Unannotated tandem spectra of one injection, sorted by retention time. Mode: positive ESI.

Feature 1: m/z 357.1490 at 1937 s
357.1483 (999), 244.9670 (840), 254.2998 (796), 132.0074 (767), 315.2940 (739), 149.0172 (724), 331.8867 (709), 354.3687 (695), 351.1628 (666), 254.8869 (637), 234.1045 (622), 331.3072 (622), 279.1556 (579), 302.7082 (579), 355.1854 (565), 220.9414 (536), 334.2024 (521), 338.2213 (521), 112.9868 (478), 201.0019 (478), 332.2999 (478), 296.2854 (463), 309.1754 (463), 295.2866 (449), 143.0115 (434), 321.2088 (434), 341.2899 (376), 288.9333 (348), 333.3086 (348), 197.9848 (246), 312.3770 (246), 163.0433 (232), 133.0469 (217), 214.0834 (174), 341.8008 (174), 207.7691 (72)

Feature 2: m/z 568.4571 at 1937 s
184.0763 (999), 568.4572 (776), 361.1855 (752), 562.6418 (681), 404.6777 (599), 538.1967 (588), 405.2020 (564), 374.1517 (529), 499.1397 (517), 463.8940 (505), 541.2927 (505), 560.1248 (494), 551.2360 (482), 117.0695 (470), 396.8735 (470), 509.1564 (458), 424.0124 (447), 523.2278 (435), 532.7704 (435), 501.1262 (423), 551.7311 (411), 104.1091 (400), 313.2384 (388), 390.8855 (376), 450.8275 (376), 537.7401 (376), 371.1607 (364), 512.9288 (364), 280.9863 (353), 542.6447 (353), 172.9388 (341), 414.8394 (341), 298.3160 (317), 566.5596 (306), 371.0075 (294), 392.8896 (294)

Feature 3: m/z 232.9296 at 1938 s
184.9282 (999), 202.9438 (659), 184.9660 (592), 111.9869 (572), 221.1514 (514), 169.0842 (437), 170.9281 (427), 185.1338 (427), 218.0507 (427), 228.1418 (427), 158.9333 (378), 224.0863 (369), 148.9881 (330), 178.0556 (320)

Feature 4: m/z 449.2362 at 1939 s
419.1776 (999), 383.1526 (754), 424.0083 (455), 405.1595 (415), 420.1799 (415), 384.1526 (375), 401.1638 (375), 437.1850 (330), 356.8779 (320), 442.1935 (315), 416.0190 (310), 387.1486 (305), 424.1793 (305), 414.9974 (295), 388.1534 (290), 194.9128 (285), 292.0418 (285), 155.0102 (280), 180.9629 (280), 219.0916 (275), 412.1740 (270), 395.6778 (265), 261.0458 (260), 377.0118 (260), 446.7572 (255), 221.1218 (250), 390.1976 (250), 433.1242 (245), 335.0028 (240), 259.2365 (235), 382.4145 (235), 181.1208 (230), 410.1978 (230), 412.6749 (230), 443.1943 (230), 134.0698 (225)

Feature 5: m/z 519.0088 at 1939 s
184.0723 (999), 498.4852 (347), 508.0395 (342), 513.7354 (326), 471.8184 (315), 488.3518 (305), 212.9471 (294), 516.5071 (294), 463.9197 (289), 413.3782 (283), 493.7199 (283), 216.9742 (278), 286.0835 (278), 371.0764 (272), 507.4748 (272), 459.7181 (267), 503.5931 (267), 403.1068 (256), 455.3999 (240), 475.4413 (240), 514.1141 (235), 227.0526 (230), 454.1910 (224), 190.2071 (219), 496.8494 (219), 510.0229 (219), 185.1094 (214), 499.2419 (214), 507.5172 (214), 499.3885 (208), 508.8154 (208), 418.8433 (203), 429.3121 (203), 474.8046 (203), 495.2370 (203), 358.2958 (192)

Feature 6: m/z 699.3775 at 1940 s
439.3407 (999), 440.3477 (340), 610.1848 (137), 264.7383 (128), 444.3140 (128), 355.2492 (123), 249.1468 (116), 624.0635 (116), 257.0732 (113), 419.2220 (113), 155.0846 (111), 395.2784 (111), 441.3674 (111), 524.7759 (109), 229.1463 (104), 616.6922 (102), 289.8604 (99), 176.1129 (97), 418.8801 (97), 437.3360 (97), 681.0620 (97), 569.7314 (94), 371.1673 (92), 372.1693 (92), 415.8772 (92), 663.3593 (90), 202.0664 (87), 313.1963 (85), 640.4068 (85), 395.3172 (83), 496.3489 (83), 611.1186 (83), 641.0814 (83), 641.1771 (83), 683.3998 (83), 373.1599 (80)

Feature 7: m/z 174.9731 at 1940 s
174.9735 (999), 156.9628 (818), 140.9544 (534), 142.9830 (525), 146.0819 (439), 126.0102 (396), 155.1416 (353), 141.9598 (276), 141.9100 (258), 145.0357 (190), 168.0385 (138)

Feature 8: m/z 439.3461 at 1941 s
228.9778 (999), 371.1677 (871), 162.9494 (765), 417.2006 (733), 285.0786 (712), 437.1878 (712), 380.0418 (637), 419.1731 (627), 136.9314 (616), 345.9132 (616), 232.9283 (595), 387.1336 (585), 429.1598 (585), 189.1635 (574), 427.3241 (574), 392.0150 (553), 415.3055 (542), 365.1544 (531), 376.0355 (531), 407.0459 (521), 172.9546 (489), 262.9808 (489), 401.1646 (489), 407.2947 (489), 425.1642 (489), 183.0721 (478), 264.9585 (478), 395.0887 (478), 337.1140 (467), 406.2798 (467), 147.0740 (457), 232.0155 (457), 407.9975 (457), 425.8370 (457), 196.0168 (446), 293.0795 (446)

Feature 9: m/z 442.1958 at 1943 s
419.1761 (999), 165.0762 (835), 437.1872 (628), 421.9426 (500), 423.1978 (478), 396.6675 (450), 275.8688 (428), 378.1906 (421), 374.4134 (414), 372.1177 (385), 410.0125 (385), 403.4902 (357), 241.0449 (350), 299.3058 (350), 367.8845 (350), 438.1837 (342), 398.1981 (335), 398.8413 (335), 405.1619 (335), 378.1364 (328), 321.0769 (321), 401.1630 (321), 226.9836 (314), 361.0721 (314), 421.0116 (314), 123.0778 (307), 231.2163 (307), 237.1453 (307), 365.1485 (307), 372.1667 (300), 376.8423 (300), 405.0098 (300), 423.1650 (300), 317.8987 (293), 340.9629 (293), 399.0399 (285)

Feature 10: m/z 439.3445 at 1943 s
371.1606 (999), 419.1769 (653), 374.1286 (556), 379.8502 (500), 398.9485 (491), 298.9900 (467), 439.3489 (459), 369.2702 (443), 129.0805 (411), 316.9926 (411), 109.0990 (403), 314.9268 (403), 416.1611 (395), 107.0870 (387), 123.1109 (387), 396.2161 (379), 408.0013 (379), 203.9424 (370), 405.6705 (370), 207.9670 (362), 295.2045 (362), 177.0035 (354), 383.1461 (354), 136.9267 (346), 256.9487 (346), 343.9110 (346), 377.1972 (346), 273.0614 (338), 310.3270 (338), 354.3837 (338), 420.1958 (338), 413.7747 (330), 437.2024 (330), 154.9508 (322), 414.2805 (322), 225.0430 (314)

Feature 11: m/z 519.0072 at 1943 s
184.0725 (999), 504.9062 (638), 266.7485 (562), 296.8951 (487), 397.8965 (470), 435.5201 (453), 516.4709 (453), 219.2212 (445), 85.9895 (437), 383.1733 (428), 189.0485 (420), 484.0452 (395), 429.9140 (386), 468.3040 (386), 517.4523 (386), 419.1975 (378), 443.0444 (378), 498.4867 (378), 244.0433 (369), 412.8406 (369), 501.2348 (361), 70.9162 (344), 172.9440 (344), 195.1072 (344), 341.3092 (344), 348.3774 (344), 497.1776 (344), 454.1444 (336), 438.7679 (327), 183.0316 (319), 507.5196 (319), 232.0003 (311), 320.0157 (311), 361.8057 (311), 461.3700 (311), 456.7846 (294)

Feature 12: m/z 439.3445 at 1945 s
437.1882 (999), 371.1636 (573), 401.1674 (565), 419.1694 (542), 434.5167 (488), 413.6902 (472), 210.1903 (457), 394.1723 (449), 281.0433 (434), 343.1188 (410), 398.2739 (403), 219.0212 (387), 415.1924 (387), 423.5215 (387), 419.2997 (372), 161.9760 (356), 231.0805 (341), 422.1024 (341), 321.0060 (333), 389.8681 (333), 159.0781 (325), 222.9684 (318), 413.2776 (318), 381.4354 (310), 149.1267 (302), 297.8867 (302), 369.3318 (302), 372.1696 (302), 376.0551 (302), 413.8358 (302), 351.8873 (294), 412.8249 (287), 312.8130 (279), 387.2805 (279), 402.8197 (279), 435.3297 (279)

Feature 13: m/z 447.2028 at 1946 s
419.1787 (999), 401.1659 (675), 383.1539 (575), 366.1526 (547), 341.2418 (530), 392.1610 (430), 442.1940 (424), 437.1865 (413), 348.0512 (402), 322.1973 (396), 406.1727 (396), 417.0221 (374), 412.6744 (357), 386.8304 (335), 396.9453 (329), 149.0295 (324), 367.1715 (324), 404.2381 (307), 358.6917 (290), 387.0652 (290), 376.2865 (279), 443.1328 (279), 232.9740 (273), 425.3286 (273), 427.3409 (273), 433.8204 (273), 384.1555 (268), 353.8002 (257), 400.1695 (257), 426.8312 (257), 291.0267 (251), 426.2133 (251), 109.1054 (246), 171.1363 (240), 431.5161 (240), 439.1982 (240)

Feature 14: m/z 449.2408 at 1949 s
419.1783 (999), 383.1603 (580), 428.2169 (519), 412.6776 (486), 437.1893 (469), 365.1442 (452), 442.1956 (452), 104.1052 (374), 433.2612 (368), 387.1455 (363), 433.8245 (357), 379.9141 (352), 396.6797 (329), 300.1187 (324), 403.7143 (324), 405.6749 (312), 426.2140 (312), 426.3235 (301), 436.3261 (301), 402.1752 (296), 405.1550 (296), 420.1773 (285), 334.9703 (279), 425.4925 (268), 214.9576 (262), 252.0720 (262), 402.2038 (262), 385.1595 (257), 414.6696 (257), 410.0008 (251), 152.0653 (246), 242.9232 (246), 245.1603 (246), 416.4982 (246), 424.1971 (246), 54.9122 (240)

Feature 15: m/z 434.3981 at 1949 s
387.1466 (999), 369.1414 (759), 405.1513 (666), 379.0075 (550), 387.1879 (503), 388.1358 (472), 335.1633 (441), 136.1228 (434), 414.1554 (418), 210.1845 (410), 368.7166 (410), 432.8887 (410), 389.6756 (395), 415.7314 (387), 405.2263 (380), 299.0411 (364), 333.1346 (364), 311.8568 (356), 136.9292 (349), 252.9000 (349), 410.2707 (349), 411.1413 (341), 421.6733 (341), 129.0693 (333), 425.1603 (333), 193.9866 (325), 210.9060 (325), 413.3781 (325), 434.4005 (325), 256.9649 (318), 333.0293 (318), 387.1771 (318), 389.2007 (318), 406.2159 (318), 412.3139 (318), 364.1858 (310)

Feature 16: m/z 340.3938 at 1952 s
340.3925 (999), 261.9432 (319), 136.1111 (307), 274.9117 (301), 179.1454 (289), 278.1596 (289), 280.9164 (289), 295.1704 (277), 195.1211 (271), 316.1989 (253), 323.1760 (253), 48.9255 (247), 263.0098 (241), 281.0630 (235), 241.1747 (229), 300.1529 (229), 124.0506 (217), 325.2998 (217), 257.9413 (193), 300.9184 (193), 219.0358 (180), 338.1958 (180), 217.0768 (175), 322.8615 (156), 338.2507 (132), 293.9859 (120), 313.2033 (114), 312.9605 (90), 300.9425 (84)

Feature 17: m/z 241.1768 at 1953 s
241.1743 (999), 132.9644 (375), 172.9153 (352), 169.1438 (323), 230.9262 (323), 171.0868 (312), 201.0781 (312), 101.9510 (306), 219.0917 (260), 199.1255 (248), 201.9958 (237), 154.9410 (225), 197.9149 (202), 239.1589 (185), 213.1620 (150), 170.0581 (110), 110.9705 (104), 189.2374 (87), 219.9463 (64), 230.9745 (52)

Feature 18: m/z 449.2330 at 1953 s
419.1764 (999), 383.1575 (934), 437.1874 (832), 365.1416 (599), 384.1633 (486), 401.1642 (470), 420.1914 (459), 406.1716 (437), 387.1634 (416), 265.2726 (373), 442.1959 (362), 410.6815 (346), 406.1195 (340), 409.2358 (330), 427.8079 (297), 372.1271 (286), 386.2124 (286), 278.0999 (281), 399.4892 (275), 404.2058 (275), 438.1799 (275), 428.2086 (265), 406.0874 (259), 427.2230 (259), 216.9772 (254), 304.3577 (254), 352.9251 (254), 217.0387 (248), 269.9873 (248), 397.0996 (248), 410.1820 (248), 410.8509 (248), 415.0057 (248), 421.1716 (248), 431.6935 (248), 270.9323 (243)

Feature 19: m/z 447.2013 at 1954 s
419.1812 (999), 401.1709 (591), 438.1824 (414), 383.1574 (378), 365.1440 (286), 413.1667 (280), 437.1907 (253), 442.2040 (250), 421.1847 (225), 436.8288 (198), 414.9972 (195), 384.1546 (177), 405.2262 (177), 123.1176 (171), 410.1679 (168), 418.2697 (168), 273.0549 (165), 402.2608 (165), 410.6823 (165), 424.4059 (165), 75.8793 (161), 108.0918 (158), 204.1527 (158), 125.8538 (155), 238.9682 (155), 424.6845 (155), 269.9873 (152), 358.1718 (152), 403.8501 (149), 415.4961 (149), 426.3092 (149), 253.0328 (146), 443.2065 (146), 396.9956 (143), 425.0123 (143), 436.3301 (143)

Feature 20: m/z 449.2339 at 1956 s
419.1755 (999), 401.1667 (900), 383.1549 (864), 412.6792 (747), 365.1431 (630), 424.1773 (612), 291.0191 (594), 287.9997 (549), 290.1620 (531), 401.6526 (522), 387.1615 (513), 437.1852 (504), 397.9522 (468), 410.1626 (468), 447.4097 (468), 267.9063 (459), 272.9531 (459), 390.1939 (459), 244.1429 (450), 337.2054 (450), 317.3530 (441), 423.3740 (441), 429.3000 (441), 370.1424 (432), 392.1687 (423), 402.1722 (423), 416.6564 (423), 427.6696 (423), 240.9833 (414), 389.0895 (414), 425.9520 (414), 438.1841 (414), 377.2628 (405), 404.2010 (405), 426.8123 (405), 259.1214 (396)

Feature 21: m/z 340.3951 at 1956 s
340.3924 (999), 299.8981 (316), 322.6864 (270), 151.9941 (252), 136.9198 (247), 307.2271 (238), 311.1490 (238), 325.0667 (238), 331.0757 (220), 312.9078 (206), 317.1652 (202), 296.8541 (197), 331.9666 (192), 285.1291 (188), 146.9100 (183), 154.9385 (179), 334.8865 (174), 294.2554 (170), 338.3459 (170), 259.7878 (156), 314.9023 (147), 152.9815 (142), 306.9379 (142), 256.2670 (137), 259.2014 (137), 292.8969 (137), 242.9169 (119), 331.2169 (119), 294.8528 (82)

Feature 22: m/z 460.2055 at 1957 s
298.9843 (999), 335.0103 (621), 269.0861 (599), 378.8486 (577), 297.8693 (566), 310.8915 (566), 341.0549 (544), 423.5008 (544), 172.9494 (533), 232.0125 (533), 272.8841 (533), 413.1763 (533), 373.6750 (511), 362.2032 (500), 414.6533 (500), 183.0075 (488), 340.1006 (477), 412.9904 (477), 431.4993 (466), 161.1291 (433), 275.1855 (433), 382.0803 (433), 415.3502 (433), 457.6822 (433), 259.2367 (422), 392.8543 (422), 394.8634 (422), 361.8740 (411), 385.9935 (411), 422.8175 (411), 157.0974 (400), 319.0880 (400), 379.1545 (400), 419.1692 (400), 419.0348 (389), 226.9148 (377)

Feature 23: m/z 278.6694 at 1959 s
216.1388 (999), 236.9341 (758), 136.9309 (655), 277.1654 (612), 219.1700 (542), 184.0762 (534), 261.1584 (534), 154.9410 (517), 195.9193 (508), 188.1084 (491), 192.9491 (491), 161.1013 (482), 151.1469 (474), 214.0049 (465), 260.9174 (456), 170.0244 (448), 270.1609 (448), 151.9573 (439), 194.9795 (439), 272.1453 (439), 246.1390 (431), 255.0458 (431), 125.0028 (422), 258.9373 (413), 73.8794 (405), 266.9500 (396), 96.0893 (388), 162.9448 (388), 210.9694 (388), 220.9356 (388), 256.0632 (388), 261.1873 (379), 144.0648 (370), 245.0605 (370)

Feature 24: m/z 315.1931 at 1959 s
315.1944 (999), 180.9603 (558), 193.1149 (504), 288.0348 (504), 294.9074 (504), 202.1230 (477), 302.9679 (459), 171.0009 (450), 266.9663 (450), 299.2715 (450), 308.0434 (450), 295.2285 (432), 289.9925 (378), 310.0609 (378), 313.0344 (369), 283.2246 (360), 158.9250 (342), 266.1512 (333), 301.1496 (333), 299.0857 (324), 313.2667 (315), 231.1015 (288), 293.1953 (288), 272.8742 (279), 244.9609 (252), 311.8180 (243), 160.8111 (234), 286.1980 (234), 273.9990 (198), 183.0317 (126), 207.1332 (108)

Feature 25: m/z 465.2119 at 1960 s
419.1738 (999), 437.1853 (416), 442.1968 (310), 383.1554 (290), 366.1479 (240), 401.1670 (235), 460.2266 (223), 460.1938 (213), 402.1664 (193), 422.1648 (178), 282.0710 (153), 421.1870 (153), 446.8498 (143), 452.9162 (140), 356.2133 (138), 451.1063 (138), 236.9892 (130), 352.8989 (125), 361.8777 (125), 404.1938 (125), 453.9919 (125), 125.0228 (123), 406.1600 (123), 385.0952 (118), 175.1456 (115), 203.0544 (115), 319.0559 (115), 424.1893 (115), 448.0278 (115), 228.9808 (113), 257.0030 (113), 399.0320 (113), 434.3256 (113), 451.7360 (113), 461.2108 (113), 136.9175 (110)

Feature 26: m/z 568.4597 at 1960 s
568.4542 (999), 298.3088 (710), 169.0861 (644), 566.3075 (603), 476.8781 (545), 184.0637 (487), 172.9493 (479), 321.9757 (479), 285.2466 (446), 298.3304 (446), 147.1150 (438), 198.9600 (429), 538.4645 (421), 544.0357 (421), 145.0979 (413), 313.2668 (380), 541.9964 (380), 533.1057 (371), 324.7261 (363), 373.1483 (363), 504.3434 (355), 524.8215 (355), 534.6498 (355), 529.1179 (339), 541.7047 (339), 241.1129 (330), 542.2233 (330), 543.0944 (330), 551.2174 (330), 265.2564 (314), 167.1038 (305), 180.9549 (305), 566.7634 (297), 276.9998 (289), 289.8977 (289), 311.3019 (281)

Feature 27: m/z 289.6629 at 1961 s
277.0892 (999), 230.8990 (982), 243.8601 (982), 269.9187 (950), 228.9808 (917), 282.1445 (917), 192.9601 (884), 240.0086 (868), 215.9121 (852), 247.2511 (852), 223.0277 (835), 281.1598 (770), 180.9576 (753), 154.9435 (737), 270.1692 (737), 220.9326 (720), 243.0719 (720), 261.1616 (720), 278.1928 (720), 139.0600 (704), 184.0685 (704), 162.9443 (688), 112.9889 (672), 159.0730 (655), 219.1771 (655), 104.1072 (639), 99.9885 (622), 136.9268 (622), 270.9490 (622), 210.0518 (606), 229.9027 (606), 137.0595 (590), 162.0620 (573), 246.9416 (573), 79.9361 (557), 222.0160 (557)

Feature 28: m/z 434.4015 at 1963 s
387.1504 (999), 405.1635 (707), 341.2607 (313), 376.3673 (313), 339.2050 (298), 422.8217 (298), 365.3899 (292), 416.7458 (292), 246.9916 (287), 172.1212 (282), 401.1805 (276), 294.1497 (271), 409.2761 (271), 351.1302 (266), 412.3076 (266), 163.0155 (260), 256.9871 (255), 342.8645 (244), 361.0874 (244), 226.9388 (239), 322.1686 (239), 371.2031 (239), 389.3332 (239), 403.1908 (239), 417.1606 (239), 276.9668 (229), 278.0038 (229), 404.2219 (229), 414.0824 (229), 388.8122 (223), 260.0347 (218), 157.9961 (213), 300.2667 (213), 400.2091 (213), 368.1781 (207), 220.8854 (202)

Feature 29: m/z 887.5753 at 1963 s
627.5259 (999), 341.3116 (768), 283.0162 (435), 628.5258 (403), 214.1563 (365), 817.0137 (340), 755.0292 (333), 104.1051 (327), 749.6829 (314), 860.3308 (301), 161.1265 (282), 177.1598 (282), 67.0559 (275), 629.5312 (275), 626.5207 (269), 268.0268 (263), 873.5776 (256), 805.9258 (250), 505.2731 (243), 630.5497 (243), 700.0396 (243), 737.7014 (243), 883.4698 (243), 627.3524 (237), 839.8778 (237), 312.3486 (230), 809.3286 (230), 403.2468 (224), 485.2671 (224), 760.8719 (224), 825.6151 (224), 826.4211 (224), 499.1933 (218), 885.5697 (218), 212.9124 (211), 263.2325 (211)

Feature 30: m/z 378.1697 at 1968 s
341.3670 (999), 313.1750 (854), 204.1867 (838), 355.0879 (790), 171.0607 (774), 195.0127 (758), 337.3842 (758), 179.0655 (741), 290.9585 (741), 331.9048 (741), 369.1747 (741), 295.9020 (709), 187.1554 (693), 311.8670 (693), 370.1498 (693), 185.2041 (677), 376.2475 (677), 280.9729 (644), 339.7520 (644), 344.0659 (644), 140.9237 (628), 343.2253 (628), 368.9760 (628), 308.9166 (612), 252.9725 (596), 360.2109 (596), 300.9942 (580), 376.2861 (580), 184.0717 (564), 332.8983 (564), 343.0042 (548), 348.2066 (532), 335.1703 (500), 351.3685 (500), 363.1310 (500), 265.1559 (467)

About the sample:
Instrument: maXis
Run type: medium control
Dose: 2 mg per 100 uL
Material: plant feed
Dataset: Autism MIA mouse model 20140808
Tags: proteomics
Accession: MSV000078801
